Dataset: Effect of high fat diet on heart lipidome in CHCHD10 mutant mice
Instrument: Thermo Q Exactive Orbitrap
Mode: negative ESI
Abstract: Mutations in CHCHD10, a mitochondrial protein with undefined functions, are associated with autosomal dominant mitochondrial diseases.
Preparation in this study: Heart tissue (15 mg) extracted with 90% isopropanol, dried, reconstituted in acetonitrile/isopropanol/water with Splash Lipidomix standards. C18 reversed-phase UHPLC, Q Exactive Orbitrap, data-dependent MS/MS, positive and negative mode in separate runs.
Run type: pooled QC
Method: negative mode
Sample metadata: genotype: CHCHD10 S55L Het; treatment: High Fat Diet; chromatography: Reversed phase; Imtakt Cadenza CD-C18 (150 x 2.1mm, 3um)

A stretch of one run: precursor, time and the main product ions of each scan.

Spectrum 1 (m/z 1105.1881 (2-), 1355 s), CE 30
[110.7519,2%]; [152.9962,7%]; [224.6681,2%]; [260.9410,2%]; [279.2074,2%]; [279.2328,100%]; [280.2364,11%]; [302.1402,2%]; [315.3517,3%]; [415.2254,5%]; [434.8197,3%]; [754.0446,2%]; [1459.1987,3%]; [1463.4921,3%]; [1494.7682,2%]; [1563.2369,2%]; [1793.4432,3%]

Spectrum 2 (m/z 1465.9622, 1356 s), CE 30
[54.0396,58%]; [120.8854,83%]; [237.0166,88%]; [1283.6875,100%]

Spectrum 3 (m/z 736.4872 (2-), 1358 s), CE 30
[68.0235,4%]; [88.1924,5%]; [132.5154,4%]; [143.2401,4%]; [152.9954,11%]; [156.6568,5%]; [187.0696,4%]; [199.7536,5%]; [207.4549,5%]; [275.7411,5%]; [279.2331,100%]; [280.2369,20%]; [305.2493,25%]; [321.4884,4%]; [321.7192,4%]; [352.0802,5%]; [359.7196,5%]; [380.4305,5%]; [415.2263,6%]; [442.4429,6%]; [491.4191,5%]; [832.1779,5%]

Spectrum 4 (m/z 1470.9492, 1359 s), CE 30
[78.9589,6%]; [94.0031,3%]; [122.0286,3%]; [134.8472,3%]; [152.9956,30%]; [179.8667,3%]; [279.2328,100%]; [280.2362,21%]; [369.3009,3%]; [415.2256,11%]; [468.9356,3%]; [474.3396,3%]; [562.0465,3%]; [630.8499,3%]; [789.5844,3%]; [1105.2496,3%]; [1274.5387,3%]

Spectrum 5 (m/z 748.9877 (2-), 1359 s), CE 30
[88.5744,9%]; [91.8102,45%]; [111.8100,10%]; [138.6951,10%]; [152.9956,13%]; [164.0952,10%]; [187.4688,11%]; [218.2324,12%]; [246.2423,11%]; [268.2086,9%]; [279.2329,100%]; [280.2361,14%]; [281.2473,14%]; [410.9585,10%]; [583.6646,11%]

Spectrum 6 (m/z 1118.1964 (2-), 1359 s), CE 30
[51.4720,10%]; [52.3636,14%]; [54.3543,13%]; [61.2005,11%]; [61.2692,10%]; [63.5533,11%]; [70.9192,11%]; [121.0558,13%]; [152.3865,13%]; [191.5834,14%]; [199.9181,17%]; [219.5695,16%]; [279.2338,100%]; [334.6791,14%]; [408.9563,18%]; [1135.3484,18%]; [1188.2775,20%]; [2086.8145,21%]

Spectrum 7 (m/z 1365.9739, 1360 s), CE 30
[64.0967,68%]; [83.9719,69%]; [88.9280,70%]; [101.1061,71%]; [313.8026,82%]; [430.3789,81%]; [460.1792,88%]; [821.2198,89%]; [1139.8726,91%]; [1214.6158,98%]; [1225.8375,100%]; [1329.1300,100%]

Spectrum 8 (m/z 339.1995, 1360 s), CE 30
[55.9335,2%]; [109.1070,2%]; [183.0121,4%]; [316.1753,2%]; [339.2000,100%]

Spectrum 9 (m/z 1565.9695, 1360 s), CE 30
[50.5889,20%]; [52.0272,23%]; [63.5336,20%]; [64.8180,24%]; [67.3005,28%]; [77.7663,20%]; [81.5526,23%]; [87.8608,21%]; [91.8047,87%]; [91.8106,100%]; [154.5859,25%]; [165.8811,30%]; [171.6327,25%]; [223.5975,26%]; [239.3977,24%]; [248.1029,28%]; [545.1994,24%]; [567.3038,29%]; [624.1526,28%]; [853.6134,27%]; [1267.6215,32%]; [1339.8541,31%]

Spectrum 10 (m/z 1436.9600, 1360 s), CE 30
[65.8849,10%]; [78.9588,21%]; [152.9964,27%]; [267.2330,20%]; [279.2331,100%]; [280.2369,15%]; [426.0854,11%]; [560.2723,14%]; [870.7296,16%]

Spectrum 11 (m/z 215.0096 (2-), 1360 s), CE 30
[50.6256,1%]; [62.0586,1%]; [84.3159,1%]; [91.6124,1%]; [109.0296,1%]; [109.6057,1%]; [111.0085,2%]; [127.4793,1%]; [128.7021,1%]; [143.0354,1%]; [215.0099,100%]

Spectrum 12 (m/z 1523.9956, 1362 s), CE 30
[68.8379,4%]; [78.9591,42%]; [82.6105,3%]; [116.9563,4%]; [127.3100,3%]; [133.1178,4%]; [152.9959,47%]; [173.5706,3%]; [195.3393,3%]; [251.2905,4%]; [265.5906,4%]; [279.2327,100%]; [280.2368,23%]; [299.8198,4%]; [307.2640,13%]; [308.3813,5%]; [374.6181,4%]; [413.7789,4%]; [421.7462,5%]; [433.2363,6%]; [895.3665,4%]; [1304.3385,5%]

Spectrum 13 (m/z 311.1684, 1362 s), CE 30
[183.0123,8%]; [311.1688,100%]

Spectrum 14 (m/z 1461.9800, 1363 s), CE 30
[50.9199,21%]; [127.0562,21%]; [187.1960,20%]; [279.2330,100%]; [279.9082,21%]; [280.2366,25%]

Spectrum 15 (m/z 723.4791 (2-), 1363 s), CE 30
[152.9960,11%]; [279.2329,100%]; [279.2644,2%]; [280.2369,10%]; [415.2246,10%]

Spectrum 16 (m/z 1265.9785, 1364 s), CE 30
[53.9723,57%]; [172.0547,81%]; [274.9560,85%]; [313.0998,75%]; [329.7290,71%]; [332.0914,78%]; [375.8678,76%]; [436.3655,72%]; [442.0483,99%]; [482.3947,76%]; [680.9803,77%]; [922.9109,100%]; [1158.6101,86%]; [1262.5316,91%]

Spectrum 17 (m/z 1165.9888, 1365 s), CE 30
[53.7861,52%]; [54.0875,52%]; [54.2411,51%]; [60.6507,57%]; [73.1987,58%]; [73.4993,54%]; [365.5999,72%]; [389.6910,73%]; [1112.5829,100%]

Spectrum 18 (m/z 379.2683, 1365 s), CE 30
[97.8652,22%]; [124.8834,22%]; [197.9674,21%]; [333.2646,100%]

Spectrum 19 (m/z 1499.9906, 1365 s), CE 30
[78.9590,28%]; [96.9694,5%]; [152.9958,55%]; [279.2329,100%]; [280.2360,18%]; [281.2490,11%]; [305.2490,13%]; [415.2261,9%]; [433.2347,3%]

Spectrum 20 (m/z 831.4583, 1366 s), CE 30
[78.9590,28%]; [152.9958,24%]; [206.7725,3%]; [279.2323,100%]; [280.2365,8%]; [415.2241,9%]; [529.8639,4%]; [599.9744,4%]; [601.0448,4%]; [695.4539,4%]; [831.4571,16%]

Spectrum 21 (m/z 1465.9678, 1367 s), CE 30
[53.2904,71%]; [66.7692,76%]; [73.1861,68%]; [79.3173,71%]; [79.8335,77%]; [80.8097,73%]; [101.3532,72%]; [109.1818,78%]; [113.9649,83%]; [117.8005,77%]; [133.6424,75%]; [163.4239,100%]; [389.3509,98%]

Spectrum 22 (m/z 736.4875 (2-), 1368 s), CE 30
[115.8666,10%]; [152.9958,13%]; [279.2332,100%]; [305.2468,19%]; [310.9397,12%]; [600.3171,12%]; [632.6082,13%]; [753.9301,16%]; [1122.1565,14%]; [1360.4185,15%]

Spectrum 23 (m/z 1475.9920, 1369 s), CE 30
[78.9590,23%]; [96.9695,4%]; [152.9958,38%]; [279.2329,100%]; [280.2363,6%]; [305.2491,3%]; [307.2645,14%]; [415.2255,9%]; [433.2362,5%]; [695.4653,4%]; [723.4977,4%]

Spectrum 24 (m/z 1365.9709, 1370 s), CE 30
[77.9154,82%]; [81.1155,79%]; [93.9450,68%]; [196.1000,72%]; [339.0210,80%]; [632.3585,89%]; [644.3962,82%]; [1156.2546,100%]

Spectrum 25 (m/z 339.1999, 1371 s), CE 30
[50.9037,1%]; [84.8722,1%]; [91.8921,2%]; [121.8626,1%]; [183.0122,7%]; [339.1999,100%]

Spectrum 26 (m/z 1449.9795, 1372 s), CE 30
[78.9590,24%]; [96.9697,4%]; [152.9958,38%]; [279.2330,100%]; [280.2359,6%]; [281.2486,22%]; [415.2259,12%]; [433.2352,5%]; [695.4660,8%]; [697.4818,6%]

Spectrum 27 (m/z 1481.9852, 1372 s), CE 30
[78.9589,58%]; [110.9514,47%]; [152.9952,77%]; [279.2352,100%]; [302.1881,59%]; [432.3337,70%]; [744.2838,62%]

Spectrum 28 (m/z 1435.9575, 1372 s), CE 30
[60.0242,18%]; [85.1027,18%]; [279.2334,100%]; [678.4752,23%]; [832.1255,23%]; [909.3992,21%]; [940.7245,25%]; [1181.1840,23%]; [1193.3163,24%]

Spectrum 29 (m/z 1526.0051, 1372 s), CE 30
[57.1397,9%]; [71.5361,8%]; [71.9903,7%]; [78.9590,15%]; [84.7647,9%]; [86.1584,7%]; [91.8101,47%]; [108.4639,9%]; [152.9960,56%]; [191.9256,9%]; [205.5589,8%]; [248.2066,9%]; [279.2328,100%]; [281.2482,10%]; [305.2470,10%]; [307.2659,13%]; [664.4406,10%]; [1085.1439,10%]; [1121.5591,10%]; [1172.9850,10%]

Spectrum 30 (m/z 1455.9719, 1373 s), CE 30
[60.9309,15%]; [62.8854,14%]; [78.9590,71%]; [152.9951,18%]; [279.2331,100%]; [280.2354,28%]; [364.1083,19%]; [375.2285,38%]; [989.2490,20%]; [1355.9709,23%]

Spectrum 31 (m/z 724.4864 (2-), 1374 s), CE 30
[152.9956,12%]; [279.2332,100%]; [279.2649,3%]; [280.2364,16%]; [281.2484,32%]; [282.2508,2%]; [321.8695,2%]; [415.2256,8%]; [1125.4186,2%]; [1183.1553,2%]

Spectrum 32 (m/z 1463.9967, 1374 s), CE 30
[78.9591,22%]; [152.9957,43%]; [279.2330,100%]; [284.3119,5%]; [295.2635,10%]; [1374.1711,8%]

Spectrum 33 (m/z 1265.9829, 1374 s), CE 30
[50.3981,55%]; [61.6452,73%]; [77.7806,79%]; [83.2091,70%]; [91.8092,100%]; [104.5442,73%]; [135.8045,75%]; [745.4046,91%]

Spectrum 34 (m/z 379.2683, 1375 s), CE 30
[112.9373,19%]; [303.1980,21%]; [333.2632,100%]; [361.0638,21%]

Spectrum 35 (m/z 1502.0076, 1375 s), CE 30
[78.9590,31%]; [91.8078,11%]; [96.9694,2%]; [152.9958,60%]; [279.2329,100%]; [280.2357,14%]; [281.2488,15%]; [282.2511,2%]; [305.2494,16%]; [307.2649,17%]; [415.2267,10%]; [723.4954,2%]

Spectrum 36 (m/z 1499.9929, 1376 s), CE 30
[78.9590,30%]; [96.9696,4%]; [152.9957,64%]; [279.2330,100%]; [280.2365,9%]; [281.2491,51%]; [409.1342,2%]; [415.2251,10%]; [433.2360,4%]; [545.4625,3%]; [667.1086,3%]; [860.5161,3%]; [1189.7723,3%]; [1355.3707,3%]

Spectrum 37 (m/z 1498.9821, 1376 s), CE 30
[78.9590,24%]; [108.8615,4%]; [152.9959,47%]; [201.8051,5%]; [204.0144,5%]; [279.2332,100%]; [280.2371,20%]; [281.2482,18%]; [307.2603,6%]; [804.4344,6%]

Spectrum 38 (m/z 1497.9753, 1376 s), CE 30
[52.0749,4%]; [68.0686,4%]; [78.9591,20%]; [96.9700,4%]; [152.9956,49%]; [219.2081,4%]; [277.0091,4%]; [279.2330,100%]; [280.2355,10%]; [281.2459,6%]; [346.9482,4%]; [415.2288,9%]

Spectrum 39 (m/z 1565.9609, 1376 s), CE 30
[51.3864,56%]; [54.2543,69%]; [56.8407,60%]; [85.2673,68%]; [150.3837,77%]; [173.8132,73%]; [234.7823,71%]; [244.6944,80%]; [246.1402,73%]; [314.6043,70%]; [520.5233,81%]; [525.9492,96%]; [1000.1502,100%]

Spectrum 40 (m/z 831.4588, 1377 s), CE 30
[71.9931,5%]; [78.9589,11%]; [83.9567,6%]; [109.1317,6%]; [152.9957,12%]; [175.8813,6%]; [207.7883,6%]; [247.1644,7%]; [279.2335,100%]; [280.2361,7%]; [283.2653,6%]; [322.9027,7%]; [540.7691,8%]; [714.0565,7%]; [753.4609,7%]

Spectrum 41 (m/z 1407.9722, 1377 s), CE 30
[56.8930,11%]; [73.9756,11%]; [78.9589,53%]; [152.9955,27%]; [239.2384,23%]; [279.2339,100%]; [375.2292,53%]; [439.7944,14%]; [589.1440,17%]; [776.6349,15%]; [840.7715,15%]; [1188.3120,17%]

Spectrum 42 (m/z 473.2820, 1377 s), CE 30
[80.9492,3%]; [140.0245,3%]; [148.1096,3%]; [276.8403,4%]; [322.3614,4%]; [473.2827,100%]

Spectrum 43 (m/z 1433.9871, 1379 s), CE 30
[58.9210,14%]; [78.9588,55%]; [152.9955,25%]; [153.8763,14%]; [168.9292,14%]; [265.2537,19%]; [267.7715,15%]; [279.2329,100%]; [339.7813,15%]; [401.2452,30%]; [735.6939,17%]; [1063.5109,19%]; [1090.8937,16%]; [1095.2479,15%]; [1144.8546,14%]; [1285.4474,21%]; [1337.6951,24%]

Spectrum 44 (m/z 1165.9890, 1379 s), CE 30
[62.0163,58%]; [66.0098,64%]; [106.9457,74%]; [206.0849,74%]; [349.1417,79%]; [1076.8623,100%]

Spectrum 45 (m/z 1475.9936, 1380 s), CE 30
[78.9590,23%]; [96.9695,3%]; [152.9958,46%]; [279.2329,100%]; [280.2358,5%]; [281.2487,9%]; [305.2482,7%]; [307.2645,11%]; [415.2247,10%]; [433.2375,4%]; [695.4625,3%]; [723.4957,2%]

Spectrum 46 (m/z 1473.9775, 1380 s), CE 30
[78.9591,19%]; [152.9957,40%]; [279.2330,100%]; [280.2359,2%]; [281.2486,9%]; [305.2487,13%]; [390.0459,2%]; [415.2232,12%]; [450.5242,2%]; [537.0075,2%]; [688.7061,3%]; [688.8323,2%]; [721.0439,2%]; [748.3260,3%]

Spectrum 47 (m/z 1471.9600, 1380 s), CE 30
[69.0754,7%]; [78.9591,7%]; [130.8249,7%]; [140.0145,7%]; [146.1294,7%]; [152.9959,25%]; [279.2330,100%]; [281.2478,12%]; [450.7234,8%]; [451.1629,8%]; [561.5298,7%]; [767.3962,7%]; [810.3691,7%]; [995.8742,8%]; [1068.5735,8%]; [1290.1278,10%]

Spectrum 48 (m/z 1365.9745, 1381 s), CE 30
[69.3205,20%]; [91.8043,43%]; [91.8103,100%]; [155.0352,20%]; [156.3026,20%]; [180.3253,22%]; [557.8729,26%]; [866.4196,29%]

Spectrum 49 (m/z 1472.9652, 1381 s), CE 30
[56.0178,4%]; [78.9589,13%]; [152.9960,45%]; [279.2330,100%]; [280.2352,11%]; [281.2492,8%]; [305.2488,7%]; [734.9909,7%]; [956.2846,6%]

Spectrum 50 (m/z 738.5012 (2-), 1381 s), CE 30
[67.8031,13%]; [93.7823,13%]; [98.1298,12%]; [98.1370,13%]; [126.2892,14%]; [128.2772,12%]; [135.4577,15%]; [152.9945,15%]; [224.3631,13%]; [279.2328,100%]; [280.2349,22%]; [307.2628,16%]; [347.9071,13%]; [368.2183,17%]

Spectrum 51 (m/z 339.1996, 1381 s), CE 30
[133.9898,1%]; [183.0114,8%]; [185.9151,1%]; [339.1996,100%]

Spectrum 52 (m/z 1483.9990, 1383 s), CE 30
[64.0592,21%]; [78.9589,93%]; [136.8641,19%]; [152.9954,26%]; [211.1142,23%]; [279.2339,100%]; [280.2360,33%]; [1174.9999,26%]

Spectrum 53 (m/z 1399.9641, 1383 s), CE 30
[56.0582,6%]; [59.0125,6%]; [78.9591,57%]; [114.0210,8%]; [152.9960,76%]; [227.2017,37%]; [238.2980,9%]; [253.2175,8%]; [255.2327,100%]; [279.2331,65%]; [391.2194,10%]; [787.5712,10%]

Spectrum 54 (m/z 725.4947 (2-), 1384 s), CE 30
[55.2192,6%]; [69.7987,5%]; [82.7053,6%]; [84.7251,6%]; [91.8053,17%]; [109.2422,6%]; [141.1544,6%]; [152.9960,16%]; [168.6760,7%]; [176.4182,7%]; [213.0970,6%]; [244.6568,7%]; [266.9154,7%]; [279.2328,100%]; [280.2375,9%]; [281.2484,94%]; [282.2514,11%]; [400.5057,7%]; [415.2261,9%]; [569.7333,7%]; [659.2721,9%]; [944.6920,8%]

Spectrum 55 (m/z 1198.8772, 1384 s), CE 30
[57.0607,12%]; [57.9293,13%]; [78.9589,100%]; [83.0286,12%]; [104.8981,12%]; [129.8727,15%]; [152.9959,28%]; [205.9936,16%]; [345.8770,15%]; [363.7505,16%]; [377.7282,17%]; [438.7697,18%]; [463.8351,15%]

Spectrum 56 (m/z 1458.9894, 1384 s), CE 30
[78.9589,40%]; [95.0322,24%]; [125.8941,26%]; [152.9955,43%]; [279.2328,100%]; [461.8551,31%]; [1225.0254,31%]

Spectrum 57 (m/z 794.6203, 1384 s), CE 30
[219.0665,100%]; [274.7347,28%]; [551.0798,32%]; [779.5894,45%]; [794.6185,43%]

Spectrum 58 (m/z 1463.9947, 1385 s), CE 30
[73.9382,8%]; [78.9589,14%]; [152.9958,45%]; [279.2330,100%]; [295.2607,9%]; [409.7294,11%]; [483.4695,8%]; [560.6175,11%]; [599.7172,10%]; [609.7955,9%]; [833.2762,12%]; [861.2762,12%]; [1023.9443,11%]

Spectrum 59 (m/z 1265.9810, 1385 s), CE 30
[59.0521,59%]; [89.9562,64%]; [100.9308,67%]; [151.8353,100%]; [186.8551,83%]; [189.8989,67%]; [220.7609,69%]; [512.1895,86%]; [528.1553,83%]; [801.8701,92%]; [1006.0751,86%]; [1255.4318,92%]

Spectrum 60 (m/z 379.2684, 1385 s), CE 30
[52.0006,17%]; [52.8653,15%]; [68.5130,20%]; [79.5885,19%]; [87.8422,19%]; [111.3353,21%]; [252.4365,23%]; [311.1731,28%]; [333.2632,100%]
